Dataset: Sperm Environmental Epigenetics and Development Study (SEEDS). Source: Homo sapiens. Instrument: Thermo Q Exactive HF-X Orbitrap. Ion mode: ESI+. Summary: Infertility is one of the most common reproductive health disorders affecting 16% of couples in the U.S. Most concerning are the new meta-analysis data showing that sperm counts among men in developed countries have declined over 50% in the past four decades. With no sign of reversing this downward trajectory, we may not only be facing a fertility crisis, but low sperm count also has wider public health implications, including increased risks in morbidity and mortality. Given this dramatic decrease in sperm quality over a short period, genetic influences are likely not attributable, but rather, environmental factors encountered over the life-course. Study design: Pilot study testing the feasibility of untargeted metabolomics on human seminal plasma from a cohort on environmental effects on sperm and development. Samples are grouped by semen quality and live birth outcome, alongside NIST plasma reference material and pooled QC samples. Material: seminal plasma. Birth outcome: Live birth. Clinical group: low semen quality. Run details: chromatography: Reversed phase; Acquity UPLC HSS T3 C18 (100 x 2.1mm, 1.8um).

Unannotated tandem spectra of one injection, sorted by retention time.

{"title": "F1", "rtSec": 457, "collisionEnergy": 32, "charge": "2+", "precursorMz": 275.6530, "ions": [[84.081, 69], [220.875, 42], [242.932, 52], [260.902, 100], [264.444, 37], [302.774, 70]]}

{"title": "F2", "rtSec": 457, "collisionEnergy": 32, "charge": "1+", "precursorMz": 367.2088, "ions": [[86.096, 56], [101.125, 14], [116.070, 23], [132.103, 25], [349.194, 16], [367.211, 100]]}

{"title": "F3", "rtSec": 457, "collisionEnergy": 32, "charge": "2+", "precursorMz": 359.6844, "ions": [[74.060, 12], [84.045, 6], [86.096, 100], [87.100, 4], [102.055, 4], [119.082, 13], [132.102, 46], [195.076, 6], [212.104, 3], [227.066, 3], [230.113, 17], [244.092, 4], [245.077, 5], [267.062, 3], [328.116, 4], [345.140, 13], [358.162, 3], [474.182, 9]]}

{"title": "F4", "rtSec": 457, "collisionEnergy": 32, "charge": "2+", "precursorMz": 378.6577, "ions": [[74.060, 4], [86.097, 68], [132.102, 4], [220.558, 5], [241.061, 5], [267.077, 16], [300.103, 31], [300.605, 6], [322.117, 6], [339.056, 5], [339.135, 14], [339.630, 4], [356.645, 100], [357.149, 24], [378.658, 48], [440.108, 3], [599.200, 11], [643.225, 3]]}

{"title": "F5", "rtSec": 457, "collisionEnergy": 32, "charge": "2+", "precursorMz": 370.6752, "ions": [[56.050, 14], [74.060, 100], [84.044, 39], [86.096, 91], [119.082, 47], [132.102, 39], [195.077, 16], [230.113, 25], [331.637, 18], [348.655, 15], [362.166, 11], [367.122, 13], [370.675, 28], [396.103, 10], [396.211, 13], [496.164, 21], [511.237, 33], [639.298, 17]]}

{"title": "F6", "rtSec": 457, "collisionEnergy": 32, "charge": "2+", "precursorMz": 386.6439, "ions": [[74.060, 5], [86.096, 100], [132.102, 32], [212.012, 7], [230.023, 4], [258.017, 6], [271.001, 6], [283.049, 16], [309.065, 6], [347.113, 8], [355.033, 8], [355.624, 4], [364.134, 4], [364.631, 23], [365.133, 6], [386.643, 10], [399.059, 5], [597.157, 4]]}

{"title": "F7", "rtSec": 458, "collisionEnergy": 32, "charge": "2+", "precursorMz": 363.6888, "ions": [[74.048, 5], [84.045, 6], [86.097, 100], [110.072, 7], [132.102, 27], [136.077, 5], [167.093, 5], [178.061, 5], [195.088, 14], [209.996, 4], [271.002, 6], [276.092, 10], [281.032, 6], [299.097, 19], [353.017, 11], [376.162, 8], [380.123, 4], [483.066, 4]]}

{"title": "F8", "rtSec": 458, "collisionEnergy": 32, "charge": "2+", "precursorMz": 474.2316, "ions": [[74.060, 63], [84.044, 21], [101.071, 11], [119.082, 72], [195.077, 31], [212.103, 12], [227.066, 17], [230.114, 100], [244.093, 20], [245.077, 11], [267.059, 13], [327.127, 11], [328.114, 20], [345.140, 73], [439.143, 11], [446.187, 14], [457.156, 12], [474.225, 57]]}

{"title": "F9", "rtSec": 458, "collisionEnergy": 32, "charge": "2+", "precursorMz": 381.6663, "ions": [[84.045, 2], [86.096, 100], [87.100, 3], [132.102, 19], [297.079, 3], [315.128, 5], [325.070, 3], [349.647, 3], [359.146, 6], [389.057, 2], [454.108, 4], [470.148, 3], [498.140, 5], [518.106, 3], [567.194, 2], [611.225, 6], [631.183, 4], [740.366, 3]]}

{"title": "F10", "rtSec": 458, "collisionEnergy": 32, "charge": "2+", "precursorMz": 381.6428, "ions": [[86.096, 100], [87.100, 3], [132.102, 19], [297.075, 3], [315.121, 4], [335.081, 3], [349.646, 2], [359.139, 7], [389.056, 2], [454.108, 5], [470.137, 3], [480.130, 4], [498.139, 7], [500.084, 2], [518.098, 4], [593.204, 3], [611.216, 6], [631.175, 6]]}

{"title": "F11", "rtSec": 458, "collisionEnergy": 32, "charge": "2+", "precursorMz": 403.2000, "ions": [[84.044, 17], [84.081, 11], [86.096, 100], [101.071, 8], [102.055, 17], [116.070, 9], [129.103, 6], [130.050, 8], [132.102, 48], [148.060, 5], [171.076, 7], [189.088, 6], [195.087, 8], [227.067, 5], [244.092, 7], [245.075, 6], [317.209, 5], [393.722, 9]]}

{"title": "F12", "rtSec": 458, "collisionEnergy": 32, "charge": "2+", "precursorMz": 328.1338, "ions": [[74.060, 25], [86.096, 36], [98.984, 23], [110.071, 51], [111.964, 17], [120.080, 80], [127.190, 13], [156.077, 43], [223.754, 16], [249.095, 17], [310.117, 26], [319.129, 51], [328.130, 100]]}

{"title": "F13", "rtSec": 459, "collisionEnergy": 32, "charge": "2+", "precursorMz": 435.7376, "ions": [[70.065, 12], [72.081, 100], [88.040, 13], [113.071, 30], [114.055, 14], [152.071, 15], [195.113, 13], [201.123, 16], [212.139, 84], [240.134, 35], [251.139, 19], [274.189, 13], [287.134, 16], [403.230, 39], [405.703, 20], [532.273, 41], [631.342, 74], [632.347, 15]]}

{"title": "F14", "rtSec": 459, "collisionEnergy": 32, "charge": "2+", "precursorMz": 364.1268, "ions": [[74.047, 5], [84.044, 4], [86.097, 100], [87.099, 5], [132.102, 27], [185.079, 4], [195.088, 7], [271.000, 4], [276.096, 7], [281.033, 7], [299.097, 21], [299.596, 4], [336.122, 5], [353.016, 9], [354.023, 5], [355.612, 4], [380.122, 6], [483.065, 4]]}

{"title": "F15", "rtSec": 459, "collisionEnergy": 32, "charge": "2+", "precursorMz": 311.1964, "ions": [[86.096, 100], [110.071, 66], [156.077, 98], [159.118, 9], [251.148, 8], [258.147, 9], [269.160, 32], [284.181, 16], [288.190, 8], [293.187, 37], [296.917, 16], [299.203, 15], [302.194, 9], [317.210, 9], [444.284, 22], [462.298, 17], [472.276, 12], [490.287, 10]]}

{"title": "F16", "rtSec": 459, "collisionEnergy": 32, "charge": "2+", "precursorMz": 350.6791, "ions": [[70.029, 8], [74.060, 10], [84.044, 7], [86.096, 100], [119.082, 9], [132.101, 11], [202.870, 7], [218.869, 10], [230.113, 11], [254.153, 5], [282.969, 5], [304.941, 5], [332.227, 7], [336.930, 10], [345.140, 6]]}

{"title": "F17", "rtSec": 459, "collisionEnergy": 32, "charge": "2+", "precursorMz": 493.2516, "ions": [[70.065, 30], [72.081, 100], [84.081, 21], [86.096, 35], [88.039, 18], [110.071, 31], [113.071, 24], [114.055, 16], [129.102, 20], [136.076, 14], [201.123, 35], [212.140, 82], [239.150, 14], [240.136, 40], [532.273, 60], [647.308, 33], [746.369, 46], [747.371, 15]]}

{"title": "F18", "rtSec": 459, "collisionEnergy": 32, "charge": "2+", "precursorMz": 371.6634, "ions": [[56.050, 6], [74.060, 46], [84.044, 19], [86.097, 100], [87.100, 9], [119.082, 22], [120.085, 5], [132.102, 38], [230.112, 10], [271.100, 5], [302.797, 6], [331.643, 6], [332.134, 8], [349.158, 15], [498.146, 6], [511.237, 7], [512.243, 16], [640.299, 13]]}

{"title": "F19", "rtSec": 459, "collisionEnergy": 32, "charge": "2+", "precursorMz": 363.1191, "ions": [[86.097, 100], [101.072, 7], [110.070, 10], [132.102, 22], [167.089, 7], [172.446, 8], [182.706, 7], [195.087, 10], [281.030, 16], [302.775, 9], [353.018, 18], [376.158, 9], [558.577, 8]]}

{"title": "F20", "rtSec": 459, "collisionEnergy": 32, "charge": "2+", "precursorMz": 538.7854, "ions": [[84.044, 81], [86.096, 24], [101.071, 25], [110.072, 52], [129.066, 14], [129.103, 18], [130.050, 70], [147.077, 100], [201.124, 16], [241.082, 21], [442.269, 14], [460.281, 64], [521.270, 26], [601.353, 15], [715.391, 13], [784.425, 13], [802.432, 17], [930.485, 30]]}

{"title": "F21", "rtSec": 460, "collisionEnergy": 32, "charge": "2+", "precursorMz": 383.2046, "ions": [[70.066, 18], [72.081, 17], [86.096, 32], [110.072, 17], [136.076, 19], [175.119, 95], [199.072, 16], [207.098, 27], [225.092, 37], [234.101, 17], [243.105, 63], [304.160, 18], [311.085, 32], [318.074, 24], [365.198, 23], [374.201, 66], [383.200, 100], [459.219, 63]]}

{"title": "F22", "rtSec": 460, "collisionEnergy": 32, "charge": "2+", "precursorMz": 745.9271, "ions": [[110.072, 100], [120.081, 21], [129.102, 29], [136.076, 22], [185.166, 7], [201.124, 6], [209.100, 7], [245.079, 6], [411.235, 7], [439.233, 9], [761.383, 7], [875.427, 6], [875.771, 8], [876.104, 7], [918.448, 17], [918.783, 18], [919.125, 10], [956.486, 6]]}

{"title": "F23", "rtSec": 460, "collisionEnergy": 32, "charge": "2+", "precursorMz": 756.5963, "ions": [[110.071, 100], [120.080, 10], [129.102, 14], [133.061, 29], [136.076, 41], [225.098, 4], [249.100, 6], [267.110, 5], [296.125, 6], [836.908, 5], [862.070, 5], [867.389, 7], [867.733, 5], [873.403, 5], [904.411, 5], [910.067, 9], [910.418, 10], [910.755, 7]]}

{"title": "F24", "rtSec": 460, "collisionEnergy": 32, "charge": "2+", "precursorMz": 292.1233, "ions": [[86.096, 100], [219.871, 6], [225.020, 12], [234.610, 50], [235.111, 11], [243.029, 11], [243.613, 5], [260.085, 6], [261.893, 8], [277.922, 6], [284.092, 6], [292.123, 83], [302.103, 7], [338.104, 6], [355.131, 12], [381.107, 7], [470.157, 40], [471.158, 9]]}

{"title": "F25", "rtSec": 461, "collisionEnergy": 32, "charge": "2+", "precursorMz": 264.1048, "ions": [[86.096, 73], [88.039, 6], [140.002, 6], [158.012, 6], [206.591, 33], [207.086, 17], [215.598, 22], [255.028, 9], [255.098, 8], [255.592, 7], [264.104, 100], [271.094, 10], [283.024, 7], [299.092, 9], [317.102, 7], [412.174, 10], [414.118, 23], [432.126, 7]]}

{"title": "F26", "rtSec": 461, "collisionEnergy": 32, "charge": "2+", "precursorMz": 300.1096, "ions": [[86.097, 100], [88.039, 31], [132.101, 23], [141.091, 71], [185.047, 24], [211.131, 83], [219.597, 24], [268.100, 25], [268.594, 90], [277.108, 40], [282.053, 49], [284.035, 26], [285.859, 31], [291.106, 29], [291.598, 31], [302.058, 91], [302.790, 41], [397.078, 47]]}

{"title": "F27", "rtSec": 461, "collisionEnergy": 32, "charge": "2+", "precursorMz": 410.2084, "ions": [[86.096, 100], [101.072, 20], [112.123, 18], [132.103, 35], [168.491, 16], [175.969, 15], [302.774, 27], [391.070, 19], [521.736, 18]]}

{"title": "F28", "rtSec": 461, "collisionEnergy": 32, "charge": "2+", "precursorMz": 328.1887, "ions": [[57.455, 13], [70.065, 30], [72.081, 100], [86.096, 18], [98.095, 15], [110.072, 25], [120.082, 40], [129.103, 33], [143.004, 15], [156.077, 30], [171.149, 28], [211.182, 23], [216.502, 16], [229.155, 57], [280.508, 14], [302.780, 16], [310.119, 17], [319.133, 24]]}

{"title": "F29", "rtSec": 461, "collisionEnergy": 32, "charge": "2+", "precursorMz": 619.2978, "ions": [[86.096, 100], [101.071, 21], [102.055, 22], [110.072, 67], [120.080, 59], [129.067, 12], [129.102, 70], [136.076, 49], [147.077, 16], [226.120, 13], [245.080, 11], [477.246, 11], [601.316, 19], [611.294, 11], [694.851, 13], [729.368, 18], [729.625, 11], [751.129, 14]]}

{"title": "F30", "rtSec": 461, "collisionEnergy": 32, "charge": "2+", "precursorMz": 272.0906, "ions": [[69.070, 10], [70.029, 8], [86.096, 100], [88.039, 25], [115.075, 15], [192.546, 6], [210.073, 6], [210.980, 8], [219.078, 8], [231.572, 6], [240.083, 17], [249.089, 28], [258.094, 6], [270.002, 6], [272.091, 8], [298.996, 26], [382.137, 6], [384.087, 6]]}

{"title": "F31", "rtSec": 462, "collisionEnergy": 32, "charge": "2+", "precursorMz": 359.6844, "ions": [[84.045, 11], [86.096, 94], [87.100, 36], [88.040, 11], [102.055, 22], [103.058, 7], [157.060, 7], [181.061, 25], [182.066, 27], [199.071, 11], [200.077, 11], [216.123, 7], [217.082, 73], [218.085, 93], [219.088, 9], [245.077, 65], [246.080, 100], [247.082, 13]]}

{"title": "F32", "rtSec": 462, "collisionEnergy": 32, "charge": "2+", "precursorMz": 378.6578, "ions": [[84.081, 26], [86.097, 92], [88.039, 41], [110.071, 31], [194.822, 27], [356.645, 100], [378.659, 50]]}

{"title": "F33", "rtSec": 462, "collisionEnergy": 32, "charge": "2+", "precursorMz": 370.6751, "ions": [[55.872, 28], [64.660, 26], [70.871, 27], [86.096, 31], [111.079, 30], [128.107, 100], [202.881, 27]]}

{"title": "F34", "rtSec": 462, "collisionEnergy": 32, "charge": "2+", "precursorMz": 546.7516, "ions": [[86.096, 8], [120.065, 13], [120.081, 100], [249.124, 12], [267.134, 30], [357.146, 12], [386.177, 6], [399.691, 46], [400.191, 13], [413.688, 11], [473.222, 12], [487.225, 7], [501.207, 8], [537.746, 10], [616.232, 25], [798.371, 6], [826.371, 30], [827.366, 9]]}

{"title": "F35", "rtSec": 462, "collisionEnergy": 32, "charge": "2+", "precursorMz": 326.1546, "ions": [[84.045, 8], [84.081, 7], [86.096, 35], [197.128, 3], [252.103, 3], [260.196, 3], [260.608, 10], [261.105, 3], [296.092, 4], [317.151, 7], [317.644, 7], [326.155, 100], [346.108, 5], [364.116, 4], [392.110, 4], [410.123, 5], [427.186, 3], [538.219, 6]]}

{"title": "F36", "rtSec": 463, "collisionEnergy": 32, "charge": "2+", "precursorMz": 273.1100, "ions": [[70.029, 23], [86.097, 100], [87.100, 22], [88.039, 42], [115.076, 14], [132.102, 17], [202.911, 28], [218.870, 20], [220.883, 19], [232.076, 16], [240.583, 18], [249.587, 22], [255.081, 25], [258.902, 56], [264.105, 74], [271.002, 32], [298.996, 15], [412.138, 20]]}

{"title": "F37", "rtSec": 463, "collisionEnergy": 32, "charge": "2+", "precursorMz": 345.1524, "ions": [[84.044, 39], [84.080, 24], [86.096, 81], [197.129, 26], [272.106, 21], [283.133, 17], [297.131, 30], [306.138, 100], [306.639, 31], [313.148, 15], [315.143, 70], [315.647, 29], [320.064, 29], [320.138, 17], [322.149, 31], [336.148, 38], [336.646, 21], [387.156, 23]]}

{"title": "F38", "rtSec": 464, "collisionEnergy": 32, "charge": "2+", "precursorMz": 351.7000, "ions": [[72.081, 87], [84.044, 100], [84.081, 97], [86.097, 24], [102.055, 60], [110.071, 53], [118.086, 62], [129.102, 39], [130.065, 35], [159.092, 65], [268.142, 23], [269.125, 32], [270.159, 53], [286.149, 29], [291.232, 29], [340.652, 27], [349.657, 32], [453.250, 29]]}

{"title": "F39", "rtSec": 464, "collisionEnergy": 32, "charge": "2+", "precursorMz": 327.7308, "ions": [[70.065, 25], [72.081, 100], [84.044, 24], [84.081, 31], [86.096, 77], [98.096, 18], [98.984, 20], [129.103, 32], [171.149, 35], [197.129, 14], [211.180, 27], [228.172, 16], [229.154, 62], [239.177, 12], [261.607, 14], [318.152, 15], [456.318, 9], [540.226, 9]]}

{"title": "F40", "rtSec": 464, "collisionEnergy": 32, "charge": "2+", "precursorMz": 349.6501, "ions": [[63.982, 15], [84.045, 54], [84.081, 38], [86.096, 100], [129.066, 16], [197.129, 46], [197.165, 19], [198.128, 15], [216.697, 18], [281.110, 18], [290.114, 87], [290.613, 24], [312.064, 36], [334.142, 35], [623.826, 15]]}

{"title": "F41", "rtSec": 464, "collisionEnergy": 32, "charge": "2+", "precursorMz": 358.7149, "ions": [[84.045, 7], [86.096, 77], [87.100, 3], [88.040, 7], [102.055, 14], [110.072, 3], [116.071, 6], [133.061, 4], [157.062, 5], [172.061, 5], [181.061, 24], [199.072, 14], [217.082, 96], [218.086, 7], [245.077, 100], [246.080, 10], [251.152, 4], [358.720, 3]]}

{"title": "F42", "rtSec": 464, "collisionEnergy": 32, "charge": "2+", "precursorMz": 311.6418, "ions": [[55.774, 22], [72.662, 20], [84.045, 56], [84.081, 54], [86.097, 100], [129.067, 29], [197.128, 45], [208.881, 27], [269.817, 23], [284.880, 34], [296.909, 29]]}

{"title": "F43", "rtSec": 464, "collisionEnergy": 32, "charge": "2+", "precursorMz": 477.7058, "ions": [[70.065, 25], [72.081, 28], [84.044, 22], [86.097, 39], [88.039, 22], [90.055, 39], [110.072, 82], [120.081, 94], [136.076, 87], [148.062, 20], [183.149, 21], [201.124, 100], [229.117, 23], [301.131, 32], [302.785, 22], [315.194, 18], [433.222, 19], [442.272, 23]]}

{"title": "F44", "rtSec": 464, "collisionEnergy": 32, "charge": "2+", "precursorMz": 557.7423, "ions": [[84.044, 27], [84.081, 15], [86.096, 100], [102.055, 11], [110.071, 61], [120.082, 9], [129.102, 21], [156.077, 28], [381.170, 30], [381.672, 23], [382.169, 11], [437.714, 18], [438.213, 19], [442.714, 8], [487.246, 13], [487.750, 16], [500.229, 10], [557.749, 35]]}

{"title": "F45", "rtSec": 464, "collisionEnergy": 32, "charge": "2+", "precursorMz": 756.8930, "ions": [[110.071, 100], [120.081, 26], [129.103, 52], [136.075, 36], [138.053, 12], [176.120, 13], [195.086, 10], [209.096, 10], [221.104, 8], [226.121, 11], [228.113, 13], [358.164, 8], [666.319, 9], [739.361, 7], [740.342, 13], [742.679, 12], [907.761, 10], [921.453, 7]]}

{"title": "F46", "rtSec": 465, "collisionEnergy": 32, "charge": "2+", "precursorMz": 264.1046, "ions": [[86.096, 65], [99.650, 34], [116.070, 42], [264.105, 100]]}

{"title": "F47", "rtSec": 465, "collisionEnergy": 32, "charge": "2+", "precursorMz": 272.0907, "ions": [[78.916, 42], [86.097, 62], [133.870, 45], [258.901, 52], [298.997, 50], [302.791, 100], [475.424, 41]]}

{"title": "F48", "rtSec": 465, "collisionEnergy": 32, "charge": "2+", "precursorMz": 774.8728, "ions": [[110.072, 100], [120.081, 81], [129.102, 41], [136.076, 27], [195.087, 28], [201.123, 11], [226.119, 11], [245.076, 15], [249.100, 10], [266.124, 10], [305.669, 10], [379.203, 19], [770.359, 9], [770.616, 25], [770.885, 19], [774.865, 64], [998.475, 15], [1156.524, 11]]}

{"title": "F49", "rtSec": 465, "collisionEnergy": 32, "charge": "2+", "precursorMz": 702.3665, "ions": [[102.055, 10], [110.072, 34], [120.082, 10], [129.102, 72], [136.076, 11], [147.076, 11], [210.112, 9], [240.135, 13], [595.344, 9], [654.347, 19], [654.850, 9], [660.345, 12], [675.350, 21], [675.855, 10], [684.360, 20], [693.364, 100], [693.859, 50], [702.368, 89]]}

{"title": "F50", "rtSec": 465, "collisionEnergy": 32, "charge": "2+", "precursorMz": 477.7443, "ions": [[72.081, 21], [84.045, 25], [86.096, 42], [90.055, 44], [110.072, 85], [120.080, 59], [129.103, 24], [136.076, 100], [201.124, 43], [301.134, 45], [302.807, 15], [315.191, 19], [433.221, 17], [442.267, 16], [445.878, 17], [454.747, 19], [477.746, 36], [865.416, 16]]}

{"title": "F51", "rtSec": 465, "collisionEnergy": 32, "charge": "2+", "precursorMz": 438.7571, "ions": [[70.065, 52], [84.044, 20], [86.096, 82], [110.071, 41], [173.128, 100], [187.110, 49], [201.126, 31], [297.144, 18], [322.160, 19], [438.759, 48], [444.283, 29], [462.296, 43]]}

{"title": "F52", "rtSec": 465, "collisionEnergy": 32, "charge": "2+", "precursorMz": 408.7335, "ions": [[70.065, 100], [74.742, 19], [84.080, 30], [91.544, 20], [110.072, 24], [120.081, 24], [129.102, 55], [159.112, 55], [185.093, 28], [203.104, 98], [292.155, 60], [302.800, 26]]}

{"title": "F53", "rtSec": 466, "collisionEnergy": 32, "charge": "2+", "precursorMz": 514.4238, "ions": [[72.081, 20], [74.060, 16], [84.044, 57], [84.081, 26], [86.096, 100], [88.039, 9], [101.071, 15], [102.055, 17], [110.071, 57], [120.081, 49], [129.102, 33], [136.076, 39], [185.164, 11], [195.087, 14], [217.081, 8], [245.079, 12], [384.212, 8], [694.363, 11]]}

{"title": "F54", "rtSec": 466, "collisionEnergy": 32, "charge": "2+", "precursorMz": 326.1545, "ions": [[51.926, 14], [54.147, 14], [65.969, 16], [86.097, 42], [98.984, 26], [110.071, 16], [212.972, 16], [260.605, 24], [317.167, 18], [326.154, 100], [347.737, 16]]}

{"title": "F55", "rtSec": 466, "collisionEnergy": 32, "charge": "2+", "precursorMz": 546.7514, "ions": [[86.096, 33], [110.072, 7], [120.081, 11], [132.102, 19], [141.066, 9], [159.077, 100], [183.113, 6], [187.072, 49], [201.124, 79], [203.139, 5], [227.138, 13], [229.118, 29], [255.134, 9], [300.156, 8], [302.100, 7], [318.166, 39], [387.188, 9], [415.183, 28]]}

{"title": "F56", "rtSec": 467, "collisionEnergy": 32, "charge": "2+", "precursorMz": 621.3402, "ions": [[86.096, 7], [102.055, 10], [129.066, 4], [129.102, 100], [130.050, 12], [147.076, 16], [185.165, 4], [186.124, 16], [197.129, 9], [217.082, 6], [234.108, 15], [240.134, 18], [419.224, 7], [548.272, 7], [577.335, 5], [595.345, 9], [621.341, 92], [647.336, 6]]}

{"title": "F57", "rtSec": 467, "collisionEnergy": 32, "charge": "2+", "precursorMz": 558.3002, "ions": [[84.045, 7], [86.096, 22], [87.055, 14], [101.071, 9], [102.055, 5], [133.061, 100], [185.165, 14], [187.071, 29], [204.098, 47], [212.104, 6], [213.086, 5], [213.159, 8], [231.097, 9], [242.150, 5], [259.093, 6], [360.141, 7], [700.349, 7], [813.435, 10]]}

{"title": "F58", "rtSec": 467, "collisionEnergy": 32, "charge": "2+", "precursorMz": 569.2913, "ions": [[84.045, 22], [86.097, 87], [101.071, 35], [133.061, 41], [185.165, 100], [204.098, 14], [213.160, 42], [226.079, 14], [454.211, 28], [454.711, 12], [463.215, 13], [696.315, 11], [797.367, 40], [798.366, 11], [907.429, 13], [908.401, 27], [925.421, 43], [926.411, 12]]}

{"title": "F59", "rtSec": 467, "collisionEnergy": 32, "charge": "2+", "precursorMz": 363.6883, "ions": [[110.072, 42], [122.072, 26], [136.076, 28], [138.053, 17], [150.067, 16], [166.062, 19], [167.093, 40], [178.062, 30], [183.113, 16], [185.100, 15], [195.087, 100], [266.117, 15], [297.183, 17], [315.195, 20], [322.679, 17], [336.676, 27], [345.679, 22], [376.162, 54]]}

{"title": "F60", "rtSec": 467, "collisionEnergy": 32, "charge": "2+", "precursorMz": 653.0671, "ions": [[101.071, 19], [110.071, 67], [120.081, 100], [129.068, 22], [129.102, 83], [136.076, 76], [217.082, 33], [233.165, 42], [245.077, 55], [261.159, 17], [358.161, 25], [625.291, 20], [634.787, 18], [643.307, 24], [694.361, 23], [694.848, 19], [743.897, 26], [744.398, 19]]}

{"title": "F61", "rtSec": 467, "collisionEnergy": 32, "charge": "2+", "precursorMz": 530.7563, "ions": [[84.044, 29], [86.096, 53], [113.071, 24], [129.102, 39], [141.066, 53], [159.092, 31], [183.077, 46], [188.071, 75], [200.103, 58], [205.097, 43], [228.098, 100], [521.750, 48], [522.245, 73], [522.736, 26], [530.761, 33], [603.327, 73], [732.367, 38], [833.417, 88]]}

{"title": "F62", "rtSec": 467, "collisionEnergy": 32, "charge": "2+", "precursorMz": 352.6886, "ions": [[70.065, 33], [86.096, 20], [110.071, 6], [112.087, 30], [115.086, 22], [183.114, 33], [203.103, 35], [211.108, 20], [239.149, 6], [337.678, 9], [339.214, 10], [350.179, 18], [352.689, 92], [367.214, 31], [452.303, 13], [682.387, 100], [683.397, 28], [683.617, 6]]}

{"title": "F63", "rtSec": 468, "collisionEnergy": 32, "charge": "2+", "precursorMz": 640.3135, "ions": [[101.071, 3], [110.071, 4], [120.081, 10], [129.102, 13], [136.076, 5], [233.166, 5], [347.184, 4], [463.736, 3], [523.764, 9], [524.265, 4], [543.270, 3], [576.281, 6], [631.314, 7], [631.802, 12], [632.301, 5], [640.315, 100], [765.717, 3], [766.051, 4]]}

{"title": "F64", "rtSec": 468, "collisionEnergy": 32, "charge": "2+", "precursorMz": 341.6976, "ions": [[70.065, 100], [86.096, 13], [112.088, 11], [115.087, 9], [116.071, 15], [117.074, 6], [183.114, 8], [185.094, 7], [203.102, 22], [226.654, 5], [332.693, 14], [339.211, 7], [367.207, 46], [368.207, 7], [452.297, 23], [453.303, 5], [480.293, 39], [481.300, 8]]}

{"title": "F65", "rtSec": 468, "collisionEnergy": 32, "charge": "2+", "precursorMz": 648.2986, "ions": [[110.071, 24], [120.081, 36], [129.102, 100], [130.050, 15], [136.075, 27], [147.077, 15], [186.124, 14], [233.164, 16], [240.134, 15], [531.748, 16], [587.783, 21], [588.285, 14], [596.788, 80], [597.287, 55], [597.789, 13], [639.296, 45], [639.795, 27], [694.381, 14]]}

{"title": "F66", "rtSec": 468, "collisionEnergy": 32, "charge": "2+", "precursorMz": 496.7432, "ions": [[72.081, 9], [84.081, 7], [86.096, 31], [110.071, 9], [120.081, 7], [129.102, 11], [136.076, 11], [141.103, 7], [156.102, 6], [166.086, 7], [183.113, 7], [201.123, 100], [202.126, 6], [223.108, 7], [229.118, 16], [592.322, 16], [764.370, 36], [765.379, 9]]}

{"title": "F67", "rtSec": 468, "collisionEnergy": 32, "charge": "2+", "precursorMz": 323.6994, "ions": [[60.056, 8], [70.065, 15], [110.072, 18], [112.087, 10], [156.594, 8], [175.120, 19], [190.874, 11], [206.869, 8], [208.884, 26], [218.868, 16], [220.886, 9], [305.689, 12], [308.931, 14], [312.181, 21], [314.694, 100], [315.193, 38], [323.699, 26], [358.410, 6]]}

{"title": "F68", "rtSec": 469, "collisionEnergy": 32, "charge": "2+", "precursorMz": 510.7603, "ions": [[72.081, 14], [84.045, 36], [84.081, 17], [86.097, 61], [101.071, 11], [102.055, 13], [110.071, 60], [120.081, 29], [129.102, 28], [136.075, 25], [156.076, 21], [185.166, 8], [379.205, 8], [446.306, 17], [492.307, 100], [493.308, 19], [613.316, 9], [694.847, 11]]}

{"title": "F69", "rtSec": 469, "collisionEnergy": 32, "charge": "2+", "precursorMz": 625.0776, "ions": [[101.071, 14], [102.055, 19], [110.072, 86], [120.081, 100], [121.084, 10], [129.102, 72], [136.076, 36], [195.086, 15], [201.125, 10], [240.136, 8], [604.829, 17], [605.321, 11], [621.307, 13], [621.726, 12], [678.358, 8], [702.356, 12], [713.338, 10], [762.856, 11]]}

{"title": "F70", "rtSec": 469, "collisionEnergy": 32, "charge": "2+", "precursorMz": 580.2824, "ions": [[84.045, 27], [84.081, 23], [86.096, 75], [101.071, 17], [102.054, 14], [110.072, 70], [120.081, 30], [129.103, 31], [136.076, 20], [201.124, 11], [215.836, 11], [302.775, 13], [304.144, 11], [523.765, 17], [524.014, 13], [524.266, 13], [580.285, 100], [702.339, 11]]}

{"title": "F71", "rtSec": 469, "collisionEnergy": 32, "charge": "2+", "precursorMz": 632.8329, "ions": [[102.055, 8], [129.070, 4], [129.102, 36], [130.050, 7], [147.076, 6], [197.129, 8], [240.135, 9], [441.207, 6], [570.244, 6], [595.346, 4], [623.322, 4], [623.821, 7], [624.314, 5], [632.833, 100], [669.316, 10], [782.404, 11], [783.419, 4], [1030.532, 3]]}

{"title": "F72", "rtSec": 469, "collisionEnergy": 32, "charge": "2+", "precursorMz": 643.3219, "ions": [[101.071, 4], [102.055, 2], [110.072, 11], [120.081, 10], [129.067, 5], [129.102, 12], [130.050, 2], [136.076, 6], [185.166, 3], [579.292, 4], [624.315, 4], [633.321, 10], [633.820, 7], [634.301, 5], [634.808, 7], [635.310, 3], [643.323, 100], [1263.669, 5]]}

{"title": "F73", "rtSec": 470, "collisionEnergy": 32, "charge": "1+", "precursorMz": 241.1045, "ions": [[84.081, 2], [100.941, 2], [105.033, 4], [183.912, 16], [196.920, 2], [201.923, 7], [213.924, 2], [227.024, 10], [227.939, 4], [229.002, 12], [229.920, 2], [241.105, 100]]}

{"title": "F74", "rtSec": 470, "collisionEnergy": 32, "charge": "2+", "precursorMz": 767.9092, "ions": [[110.072, 46], [120.081, 28], [129.103, 58], [136.076, 100], [147.077, 16], [226.119, 23], [231.098, 15], [235.145, 77], [242.151, 16], [243.145, 15], [263.139, 49], [275.173, 17], [389.215, 14], [460.252, 29], [559.320, 12], [767.907, 21], [1031.536, 20], [1272.661, 18]]}
